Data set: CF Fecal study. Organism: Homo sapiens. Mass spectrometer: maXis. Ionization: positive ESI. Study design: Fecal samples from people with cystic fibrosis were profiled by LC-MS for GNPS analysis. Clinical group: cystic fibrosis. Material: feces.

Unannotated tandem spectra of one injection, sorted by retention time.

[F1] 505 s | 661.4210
263.0605 114
265.0602 52
281.0740 89
283.0692 68
284.0690 45
285.0756 48
317.1797 52
319.1772 56
343.1611 193
344.2191 45
345.1601 130
346.1585 97
347.1570 80
348.1596 50
361.1715 286
362.1739 101
363.1662 212
364.1729 86
365.1700 73
377.1660 84
379.1815 999
380.1854 254
381.1798 771
382.1814 201
383.1781 357
384.1832 103
659.4221 761
661.4202 467

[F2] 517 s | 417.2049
135.9962 42
145.0072 47
149.0012 45
150.9975 48
163.0165 69
177.0309 37
187.0529 47
199.0518 35
215.0862 76
217.0836 40
227.0838 52
229.0928 45
241.1001 64
297.1632 820
298.1656 204
299.1627 339
300.1644 66
325.1602 141
326.1606 88
327.1561 92
343.1687 313
344.1733 67
345.1664 251
346.1688 55
399.1948 147
400.1983 57
401.1943 50
417.2052 999

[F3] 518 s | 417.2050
145.0066 54
158.0159 49
159.0237 64
163.0173 52
172.0320 41
185.0397 33
186.0483 39
188.0512 36
191.0495 47
201.0496 32
215.0488 39
215.0846 85
241.1019 56
269.1359 46
295.1442 43
297.1633 999
298.1672 172
299.1624 286
300.1701 45
325.1575 202
326.1656 45
327.1593 76
343.1677 307
344.1757 78
345.1655 176
399.1946 80
400.1943 48
417.2065 836

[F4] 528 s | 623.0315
185.9465 203
289.9397 256
290.9265 195
331.9549 401
333.9416 157
349.9662 205
351.9573 369
353.9521 203
393.9706 471
413.9743 433
415.9725 127
455.9862 344
456.9946 199
475.9919 423
477.9906 258
478.9995 276
494.0009 177
540.0051 639
541.0128 171
558.0232 359
559.0235 240
623.0307 999

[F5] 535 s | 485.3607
147.1236 75
157.0576 36
157.0988 52
165.0889 36
482.4025 128
482.8644 42
483.3436 72
483.3952 47
485.3606 999

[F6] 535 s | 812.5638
142.0278 30
146.9790 29
266.2867 49
267.2891 32
273.1773 38
284.2882 35
308.2906 85
326.3066 165
327.3081 27
471.3420 37
485.3598 25
486.3567 45
534.5198 49
535.5250 41
552.5343 999
553.5371 359
554.5405 93
808.5788 35
809.4820 38
810.5955 55
812.5639 55

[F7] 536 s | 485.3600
149.0935 42
166.0928 29
168.0388 42
313.2671 45
425.3930 30
482.3863 41
483.3796 63
485.3607 999

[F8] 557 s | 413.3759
119.0839 49
121.1037 55
149.0968 999
150.0978 164
171.1139 81
174.1022 73
175.1097 167
175.1459 54
189.1269 699
190.1323 151
203.1437 126
413.3789 161

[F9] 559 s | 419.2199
123.1135 77
145.0093 102
149.0020 70
173.0387 113
175.0515 40
187.0564 76
189.0484 58
201.0696 111
203.0694 54
203.1769 43
257.1356 65
299.0250 66
299.1794 979
300.1802 182
301.1786 307
302.1782 46
327.1714 260
328.1731 113
329.1735 60
345.1844 430
346.1898 111
347.1820 258
363.1865 45
401.2141 137
402.2104 71
403.2168 133
404.2048 46
419.2216 999

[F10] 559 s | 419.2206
109.0993 29
145.0049 52
163.0151 35
175.0407 33
187.0536 36
201.0682 67
203.0688 38
229.1016 34
243.1202 38
299.1793 852
300.1846 157
301.1775 279
302.1814 65
309.0691 54
327.1738 184
328.1866 31
329.1722 52
345.1838 455
346.1906 101
347.1824 205
363.1888 35
365.1352 38
401.2116 132
402.2140 65
403.2036 56
403.3509 30
419.2213 999

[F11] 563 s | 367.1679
158.9835 78
174.9976 47
175.0182 103
201.0253 47
267.1119 75
321.1685 94
349.1554 162
350.1691 87
365.1291 53
367.1685 999

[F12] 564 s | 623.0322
173.0958 209
245.9354 155
267.9378 172
289.9470 260
331.9571 262
352.9388 119
391.9827 165
393.9762 191
395.9680 126
413.9784 277
415.9687 395
455.9856 337
457.9903 200
475.9865 197
495.9868 149
540.0057 676
541.0199 125
558.0160 321
619.3541 126
623.0280 999

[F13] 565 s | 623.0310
287.9474 210
311.9398 268
312.0074 222
331.9521 225
393.9684 697
413.9787 530
415.9673 288
455.9882 239
477.9833 268
540.0048 999
558.0181 331
559.0074 302
623.0295 968

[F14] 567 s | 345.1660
93.0677 54
136.9995 39
145.0069 112
159.0233 88
161.0084 49
163.0165 103
186.0454 59
187.0530 95
201.0523 40
214.0763 62
215.0887 79
216.0735 40
229.1001 85
241.0984 79
243.1004 85
247.2446 48
257.1118 49
265.2524 80
283.2646 53
297.1638 378
298.1656 102
299.1622 212
325.1573 135
326.1633 85
327.1593 72
342.9834 52
343.1690 999
345.1661 579

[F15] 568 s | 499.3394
140.0695 140
142.9452 47
496.4084 118
497.3080 39
497.4290 48
499.3393 999

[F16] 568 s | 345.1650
95.0864 39
121.9681 39
130.9906 106
134.9836 43
145.0074 121
147.0067 41
149.0029 70
150.9991 59
159.0218 83
161.0214 64
163.0158 40
165.0164 46
186.0449 47
187.0527 42
188.0467 53
191.0497 46
199.0532 56
213.0665 42
229.0947 57
231.1023 39
297.1637 357
298.1657 142
299.1617 205
300.1669 45
325.1570 113
327.1570 50
343.1689 999
345.1674 477

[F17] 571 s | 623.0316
283.0363 245
289.9437 261
291.9375 333
329.9620 293
331.9471 493
333.9484 232
345.1514 221
351.9605 197
393.9701 384
411.9886 346
413.9778 274
415.9738 434
455.9799 298
475.9980 285
477.9964 186
540.0042 831
558.0198 226
623.0311 999

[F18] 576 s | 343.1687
123.1132 23
145.0066 50
146.0151 26
149.0007 33
159.0236 74
161.0218 32
163.0180 51
165.0174 33
173.0379 86
175.0207 23
175.0390 23
177.0338 39
187.0538 126
189.0523 50
191.0116 28
201.0687 24
205.0254 32
213.0667 30
227.0857 62
228.0897 32
229.0967 34
297.1641 338
298.1691 75
299.1624 156
325.1578 152
326.1609 27
327.1582 61
343.1686 999

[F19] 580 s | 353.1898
107.0841 37
134.1101 33
135.1155 117
147.9959 61
149.0016 35
150.0085 50
150.9990 58
152.0141 30
157.9888 31
160.9977 45
163.0177 36
183.0277 47
185.0381 55
187.0359 41
198.0463 193
199.0534 127
200.0452 163
201.0323 63
201.0551 79
202.0616 45
211.0558 42
215.0510 35
216.0548 40
267.1186 63
335.1782 318
336.1841 92
337.1780 128
353.1902 999

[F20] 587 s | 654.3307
147.1158 204
239.0457 64
337.0244 234
338.0282 68
339.2857 261
340.2922 63
351.1816 62
355.0371 45
393.0841 357
394.0890 58
411.0918 40
469.1190 111
470.1166 44
525.1794 288
526.1819 131
581.2416 549
582.2443 206
583.2429 37
637.3058 999
638.3076 339
639.3071 63

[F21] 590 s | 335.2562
335.2560 999

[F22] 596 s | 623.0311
125.9912 332
245.9391 304
246.9194 183
268.9822 199
269.9350 235
274.9288 255
277.2236 185
287.9438 318
291.9376 232
351.9610 343
373.9693 230
393.9667 249
413.9703 241
415.9695 227
455.9853 255
457.9839 230
475.9966 528
477.9902 503
540.0057 753
541.0100 246
558.0179 263
602.0232 199
620.4410 296
620.5276 221
621.4293 252
623.0325 999

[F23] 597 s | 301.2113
174.1553 55
178.1667 44
239.2365 75
240.2388 181
241.2444 61
251.2344 64
257.2473 348
258.2502 999
259.2517 131
275.2540 60
276.2604 158
277.2616 53
283.2632 36
301.2119 349

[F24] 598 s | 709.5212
286.2479 49
299.2691 80
314.2824 54
322.3093 69
337.2330 112
340.3232 66
341.3215 77
358.2885 75
365.3008 126
538.5122 120
548.5366 109
566.5479 281
567.5571 197
656.4785 47
707.5591 155
709.5215 999

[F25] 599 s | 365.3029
363.2876 163
365.3031 999

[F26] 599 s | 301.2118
103.0741 64
109.0991 42
117.0935 103
222.2251 63
239.2342 74
240.2418 166
257.2471 274
258.2508 999
259.2541 95
276.2617 159
301.2107 280

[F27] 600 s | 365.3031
363.2867 939
365.3022 999

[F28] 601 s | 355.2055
134.9852 43
147.9933 29
149.0034 132
150.0106 55
158.9979 60
159.1194 27
160.0032 29
164.0065 39
165.0152 48
200.0612 93
201.0715 94
202.0603 71
203.0531 43
217.0638 59
218.0724 43
219.0670 38
265.2538 47
295.2764 43
313.2906 40
331.2976 43
355.2058 999

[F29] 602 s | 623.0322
203.9709 204
204.9743 257
250.9053 246
286.3054 171
289.9477 171
290.9262 217
297.0853 254
331.9545 287
333.9455 246
351.9596 276
353.9557 340
373.9695 206
393.9684 246
395.9562 252
413.9767 327
414.9563 260
415.9716 297
455.9877 209
475.9949 276
477.9886 327
540.0018 999
558.0146 420
619.4731 198
621.4557 297
621.5173 260
623.0301 886

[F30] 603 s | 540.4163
96.0817 62
135.1192 66
142.0256 377
201.1672 30
236.2333 34
252.2698 104
253.2715 50
256.2631 46
264.2690 999
265.2721 363
266.2753 41
281.2938 37
282.2817 61
283.2828 44
397.3820 44
502.4971 44
503.5069 65
520.5078 642
521.5133 227
522.5184 62
538.5910 39
540.4175 36

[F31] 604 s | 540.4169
135.1185 44
142.0261 397
143.0286 57
236.2384 65
252.2670 136
264.2678 999
264.3041 65
265.2704 267
282.2785 214
283.2806 47
393.2875 47
395.1924 30
397.3832 69
502.4943 164
503.4990 41
520.5074 572
521.5087 293
522.5177 99
540.4130 39

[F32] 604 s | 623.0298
267.9355 253
270.0095 152
291.9336 166
292.9356 190
311.9463 159
351.9575 386
373.9645 227
393.9793 435
413.9762 201
415.9717 346
455.9869 178
475.9913 300
477.9907 438
494.0014 260
540.0052 367
558.0167 304
621.4951 164
623.0284 999

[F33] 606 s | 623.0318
242.2814 176
245.9359 377
268.9232 173
289.9454 341
290.9314 193
331.9502 245
351.9586 336
393.9632 336
413.9734 377
415.9711 206
455.9864 275
457.9848 272
475.9948 184
477.9866 655
496.0089 215
540.0094 850
558.0182 237
605.4008 242
620.4778 239
621.3935 215
621.4598 363
623.0267 999

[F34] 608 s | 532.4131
165.0912 49
199.1290 42
210.1264 72
244.1333 156
256.1339 165
257.1389 77
532.4133 999

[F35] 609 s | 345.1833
132.9867 53
145.0076 99
147.0105 45
149.0023 63
153.0158 47
159.0205 61
163.0163 48
165.0125 78
175.0346 84
187.0573 78
201.0701 209
215.0898 82
284.2916 47
299.1784 367
300.1817 50
301.1763 246
305.2411 87
306.2539 71
306.2687 51
306.2791 62
327.1698 94
329.1706 86
345.1850 999

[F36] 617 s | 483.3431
319.2616 74
450.0413 51
463.3537 50
466.3958 114
480.4384 60
481.3681 285
483.3415 999

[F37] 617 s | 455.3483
133.1012 53
145.0911 48
147.1157 83
165.0889 65
172.0515 51
441.3442 63
455.3484 999

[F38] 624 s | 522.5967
264.2745 99
522.5955 999

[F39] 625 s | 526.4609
164.1417 44
176.1435 76
210.1524 125
222.1488 158
522.6018 44
523.5921 271
524.5995 112
526.4595 999

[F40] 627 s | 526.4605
135.1198 41
164.1433 61
210.1489 72
222.1512 93
284.2930 62
480.4562 48
523.6009 210
524.6039 77
526.4604 999

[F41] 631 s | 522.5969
270.3151 52
522.5966 999

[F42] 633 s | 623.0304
186.0792 222
204.9728 347
211.0410 201
248.9725 207
267.9379 195
274.9331 311
331.9541 222
351.9572 302
393.9687 561
411.9957 247
413.9729 485
415.9767 213
457.9812 195
475.9911 423
477.9861 701
540.0076 999
558.0073 344
585.4030 235
623.0341 868

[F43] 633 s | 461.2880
95.0878 48
107.0820 26
315.3108 38
369.3436 36
379.2851 28
401.2681 44
443.3705 68
461.2870 999

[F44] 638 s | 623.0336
274.9315 211
287.9563 198
290.0024 157
329.9596 218
331.9565 306
333.9481 162
351.9565 352
352.9498 188
373.9608 245
391.9661 167
393.9670 441
413.9727 188
455.9879 167
457.9793 159
475.9922 326
477.9891 551
520.0081 174
540.0045 996
558.0101 365
623.0276 999

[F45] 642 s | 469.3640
306.2822 68
466.3701 92
466.4358 83
467.3793 81
469.3634 999

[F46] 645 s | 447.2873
121.0717 46
137.0979 73
164.0845 123
165.0903 562
166.0942 53
174.1367 48
203.1098 65
205.1208 46
215.1797 50
427.3561 68
428.3638 246
429.3593 114
445.2440 62
447.2866 999

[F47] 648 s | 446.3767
137.0979 118
144.9814 71
164.0851 74
165.0909 999
166.0931 215
173.1339 49
191.1049 59
205.1205 95
217.0358 72
427.3520 64
428.3626 120
429.3596 101
444.3641 51
446.3764 325

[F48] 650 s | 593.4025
122.0723 76
150.0667 112
151.0758 770
152.0795 213
164.0824 61
165.0918 71
175.0736 126
191.1071 136
192.1058 83
216.0726 101
217.0863 210
218.0923 56
247.0973 91
281.2444 96
297.2807 65
301.1518 57
310.3094 98
352.2490 49
366.2657 64
416.3631 999
417.3680 273
418.3727 144
557.3826 68
577.4863 64
591.4608 53
591.4987 78

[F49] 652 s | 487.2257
165.0872 43
184.0343 67
185.0412 50
186.0473 45
187.0189 55
199.0557 146
200.0623 83
201.0496 66
202.0569 54
203.0446 65
217.0703 42
219.0581 64
237.0693 73
247.0021 88
252.0914 50
255.0954 110
265.1758 44
284.0461 71
319.1455 60
321.1643 580
322.1655 86
323.1700 170
324.1646 57
333.1619 49
485.3574 169
487.2258 999

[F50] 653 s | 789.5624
125.0013 53
165.0852 26
184.0733 999
184.1050 60
185.0791 67
357.2788 88
358.2864 72
359.2865 25
397.2720 72
415.2818 61
416.3054 52
434.2916 30
447.2801 25
752.5643 22
768.5924 65
786.5972 142
787.6050 128
789.5616 613

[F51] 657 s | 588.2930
105.9973 15
211.0847 15
227.1172 14
229.1337 40
257.1620 14
259.1102 24
259.1452 22
260.1588 17
273.1246 63
273.1591 39
274.1237 18
279.2319 18
286.1284 13
287.1356 17
288.1471 226
289.1504 55
299.1393 34
300.1359 19
301.1548 999
302.1572 205
303.1579 29
352.2441 28
353.2427 13
515.2646 17
516.2673 17
585.4141 17
586.2767 25
588.2925 296
